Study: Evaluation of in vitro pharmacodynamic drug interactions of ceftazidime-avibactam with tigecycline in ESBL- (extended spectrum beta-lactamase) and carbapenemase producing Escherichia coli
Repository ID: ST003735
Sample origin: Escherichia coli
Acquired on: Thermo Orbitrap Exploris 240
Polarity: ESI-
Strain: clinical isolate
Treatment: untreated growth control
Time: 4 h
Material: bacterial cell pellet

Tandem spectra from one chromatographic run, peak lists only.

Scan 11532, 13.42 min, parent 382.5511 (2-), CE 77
mz,intensity
82.093,95
134.046,92
159.038,100
426.626,99

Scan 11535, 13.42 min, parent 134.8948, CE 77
mz,intensity
44.749,1
55.449,1
99.926,15
105.615,1
134.895,100

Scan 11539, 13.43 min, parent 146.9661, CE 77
mz,intensity
45.994,5
61.988,100
85.030,4
108.926,3
129.020,6

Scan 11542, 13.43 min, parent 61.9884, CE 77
mz,intensity
45.993,7
61.988,100

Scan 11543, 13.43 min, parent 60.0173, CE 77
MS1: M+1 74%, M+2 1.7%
mz,intensity
60.017,100

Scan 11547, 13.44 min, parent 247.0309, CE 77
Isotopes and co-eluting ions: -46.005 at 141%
mz,intensity
64.953,26
77.011,86
124.020,100
173.150,24
210.195,26
222.189,22

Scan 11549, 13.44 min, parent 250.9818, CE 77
mz,intensity
142.927,97
175.963,100
201.359,84
208.144,88

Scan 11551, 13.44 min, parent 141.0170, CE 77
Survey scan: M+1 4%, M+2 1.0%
mz,intensity
59.014,100

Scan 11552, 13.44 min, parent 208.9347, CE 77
mz,intensity
47.267,77
49.811,71
50.295,81
53.178,100
55.195,79
69.578,80
101.016,83
122.638,72

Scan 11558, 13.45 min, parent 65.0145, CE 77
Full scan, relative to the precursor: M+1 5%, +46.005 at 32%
mz,intensity
56.213,6
65.015,100

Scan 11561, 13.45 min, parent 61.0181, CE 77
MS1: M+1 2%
mz,intensity
61.018,100

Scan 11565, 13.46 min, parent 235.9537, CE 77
mz,intensity
50.593,51
59.014,100
75.076,48
80.317,48

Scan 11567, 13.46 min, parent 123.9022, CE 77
mz,intensity
58.390,8
77.402,7
123.902,100

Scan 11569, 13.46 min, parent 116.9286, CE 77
mz,intensity
45.918,1
73.030,9
81.110,1
99.926,29
116.929,100

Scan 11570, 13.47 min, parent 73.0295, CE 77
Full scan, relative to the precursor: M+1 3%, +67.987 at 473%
mz,intensity
69.870,6
73.030,100

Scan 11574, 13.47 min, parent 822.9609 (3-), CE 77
mz,intensity
214.073,100
237.526,51
243.246,45
260.009,40
610.176,45

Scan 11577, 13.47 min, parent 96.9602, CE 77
mz,intensity
78.959,20
79.957,19
96.960,100

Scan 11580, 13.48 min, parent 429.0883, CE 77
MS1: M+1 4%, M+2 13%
mz,intensity
128.036,100
139.100,47
143.046,63
206.876,55

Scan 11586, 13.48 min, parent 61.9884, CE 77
mz,intensity
45.994,7
61.988,100

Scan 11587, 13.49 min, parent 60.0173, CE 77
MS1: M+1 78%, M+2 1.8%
mz,intensity
60.017,100

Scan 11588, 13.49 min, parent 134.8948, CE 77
mz,intensity
42.991,1
99.926,13
134.895,100

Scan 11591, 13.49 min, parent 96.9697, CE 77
mz,intensity
76.970,4
78.959,83
79.958,100

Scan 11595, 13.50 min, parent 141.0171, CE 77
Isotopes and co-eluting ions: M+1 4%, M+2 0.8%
mz,intensity
59.014,100

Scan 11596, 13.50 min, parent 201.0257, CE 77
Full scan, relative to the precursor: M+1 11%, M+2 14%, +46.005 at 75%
mz,intensity
58.391,5
59.014,100
192.463,5

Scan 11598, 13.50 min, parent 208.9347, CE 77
mz,intensity
47.495,95
151.439,100

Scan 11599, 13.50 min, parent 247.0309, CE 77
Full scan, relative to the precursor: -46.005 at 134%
mz,intensity
57.946,24
64.953,46
77.011,98
124.020,100

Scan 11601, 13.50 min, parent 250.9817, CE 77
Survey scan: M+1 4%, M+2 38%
mz,intensity
86.183,84
122.069,82
138.864,100

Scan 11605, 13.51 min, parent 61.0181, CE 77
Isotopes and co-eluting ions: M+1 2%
mz,intensity
61.018,100

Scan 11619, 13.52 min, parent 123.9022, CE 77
mz,intensity
45.448,9
55.606,8
60.535,8
67.139,8
94.030,12
121.859,8
123.902,100

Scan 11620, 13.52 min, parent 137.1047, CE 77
mz,intensity
99.926,73
137.104,100

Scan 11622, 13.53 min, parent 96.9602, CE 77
mz,intensity
78.959,19
79.958,21
87.082,1
96.960,100

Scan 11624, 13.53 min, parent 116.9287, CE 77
mz,intensity
73.030,10
99.926,33
116.929,100

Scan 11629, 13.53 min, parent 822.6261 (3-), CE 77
mz,intensity
214.071,100
229.270,71
249.524,66
322.771,73
634.697,64
1678.062,72

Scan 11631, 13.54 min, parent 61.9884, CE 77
mz,intensity
45.994,7
61.988,100

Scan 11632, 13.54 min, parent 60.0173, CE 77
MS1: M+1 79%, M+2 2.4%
mz,intensity
60.017,100

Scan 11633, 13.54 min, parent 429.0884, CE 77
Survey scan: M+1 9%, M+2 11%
mz,intensity
57.071,30
128.036,100
143.047,34
179.047,32
304.064,34

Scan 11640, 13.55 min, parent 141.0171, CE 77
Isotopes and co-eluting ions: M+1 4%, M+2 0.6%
mz,intensity
59.014,100

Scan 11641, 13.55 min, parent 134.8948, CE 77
mz,intensity
46.020,1
51.980,1
64.990,1
99.926,14
134.895,100

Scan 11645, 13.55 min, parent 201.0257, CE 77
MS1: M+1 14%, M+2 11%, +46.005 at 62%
mz,intensity
56.720,5
59.014,100
112.126,5
118.942,6

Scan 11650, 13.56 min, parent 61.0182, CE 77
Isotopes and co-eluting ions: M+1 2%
mz,intensity
61.018,100

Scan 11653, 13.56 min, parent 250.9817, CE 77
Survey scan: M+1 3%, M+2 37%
mz,intensity
57.595,100
63.722,99
69.056,91

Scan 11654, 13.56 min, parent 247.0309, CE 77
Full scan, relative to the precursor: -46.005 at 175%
mz,intensity
64.953,38
77.011,73
124.020,100
134.106,37
187.138,40

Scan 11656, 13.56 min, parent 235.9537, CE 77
mz,intensity
59.014,100
96.783,29
119.071,29
126.077,32
142.463,31

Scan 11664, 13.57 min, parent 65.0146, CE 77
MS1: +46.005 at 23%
mz,intensity
48.274,4
65.015,100

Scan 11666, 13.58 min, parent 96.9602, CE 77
mz,intensity
78.959,38
79.958,17
96.960,100

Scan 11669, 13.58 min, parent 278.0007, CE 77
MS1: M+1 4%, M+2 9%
mz,intensity
57.439,81
100.994,100
128.173,86
140.204,79
252.668,94

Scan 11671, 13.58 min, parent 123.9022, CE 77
mz,intensity
44.444,8
46.250,8
49.726,7
56.741,6
58.041,6
71.464,7
112.205,8
123.902,100

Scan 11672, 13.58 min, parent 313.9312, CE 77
mz,intensity
61.988,100
109.083,16
285.244,13

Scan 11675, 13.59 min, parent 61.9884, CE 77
mz,intensity
45.994,6
61.988,100

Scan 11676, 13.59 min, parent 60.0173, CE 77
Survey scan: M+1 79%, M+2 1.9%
mz,intensity
60.017,100

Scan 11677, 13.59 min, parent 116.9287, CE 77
mz,intensity
40.004,2
73.030,12
99.926,38
116.929,100
